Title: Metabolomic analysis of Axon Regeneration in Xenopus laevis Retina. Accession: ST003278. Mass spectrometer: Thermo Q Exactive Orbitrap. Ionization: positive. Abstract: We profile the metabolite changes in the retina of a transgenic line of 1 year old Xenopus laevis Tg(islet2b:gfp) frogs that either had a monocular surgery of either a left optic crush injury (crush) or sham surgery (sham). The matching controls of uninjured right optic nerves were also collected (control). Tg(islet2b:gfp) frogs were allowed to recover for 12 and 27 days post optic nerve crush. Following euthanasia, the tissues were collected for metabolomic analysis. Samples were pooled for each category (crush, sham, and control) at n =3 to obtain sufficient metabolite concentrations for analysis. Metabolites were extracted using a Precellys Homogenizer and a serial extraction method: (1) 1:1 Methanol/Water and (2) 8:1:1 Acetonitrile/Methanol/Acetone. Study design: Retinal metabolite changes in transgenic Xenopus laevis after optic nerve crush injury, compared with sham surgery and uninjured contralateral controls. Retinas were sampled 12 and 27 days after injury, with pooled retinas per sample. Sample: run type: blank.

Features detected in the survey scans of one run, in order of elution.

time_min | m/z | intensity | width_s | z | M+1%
3.86 | 128.126 | 5.3e4 | 12 | - | -
3.86 | 208.039 | 5.3e4 | 8 | - | -
3.86 | 110.060 | 5.1e4 | 26 | - | -
3.89 | 73.077 | 1.0e5 | 28 | - | -
3.89 | 195.010 | 7.1e4 | 29 | - | -
3.89 | 164.143 | 6.3e4 | 17 | - | -
3.89 | 131.064 | 6.2e4 | 25 | - | -
3.89 | 144.102 | 6.1e4 | 12 | - | -
3.91 | 83.068 | 2.0e5 | 9 | - | -
3.91 | 83.053 | 1.8e5 | 20 | - | -
3.91 | 317.279 | 7.5e4 | 22 | - | -
3.93 | 74.098 | 2.0e5 | 18 | - | -
3.93 | 278.268 | 8.8e4 | 70 | - | -
3.93 | 128.143 | 8.5e4 | 64 | - | -
3.95 | 83.057 | 3.2e5 | 10 | - | -
3.95 | 380.177 | 2.3e5 | 20 | - | -
3.95 | 389.177 | 1.9e5 | 22 | 1 | 41
3.95 | 375.161 | 1.7e5 | 32 | - | -
3.95 | 85.040 | 8.3e4 | 103 | - | -
3.95 | 315.264 | 7.9e4 | 17 | - | -
3.95 | 83.047 | 6.7e4 | 17 | - | -
3.95 | 240.027 | 5.8e4 | 50 | - | -
3.95 | 368.177 | 5.6e4 | 29 | - | -
3.95 | 308.279 | 5.5e4 | 6 | - | -
3.95 | 345.310 | 4.8e4 | 6 | - | -
3.97 | 144.138 | 1.8e5 | 57 | - | -
3.97 | 112.095 | 1.6e5 | 36 | - | -
3.99 | 91.862 | 4.6e4 | 14 | - | -
4.01 | 87.056 | 1.6e5 | 24 | - | -
4.03 | 279.085 | 2.5e5 | 26 | - | -
4.03 | 578.905 | 2.4e5 | 12 | - | -
4.03 | 182.129 | 2.1e5 | 27 | - | -
4.03 | 391.193 | 1.8e5 | 21 | - | -
4.03 | 564.889 | 1.6e5 | 12 | - | -
4.03 | 159.113 | 1.6e5 | 32 | - | -
4.03 | 208.118 | 1.4e5 | 36 | - | -
4.03 | 554.905 | 1.1e5 | 13 | - | -
4.03 | 397.211 | 8.9e4 | 22 | - | -
4.03 | 215.983 | 8.7e4 | 27 | - | -
4.03 | 292.284 | 8.2e4 | 80 | - | -
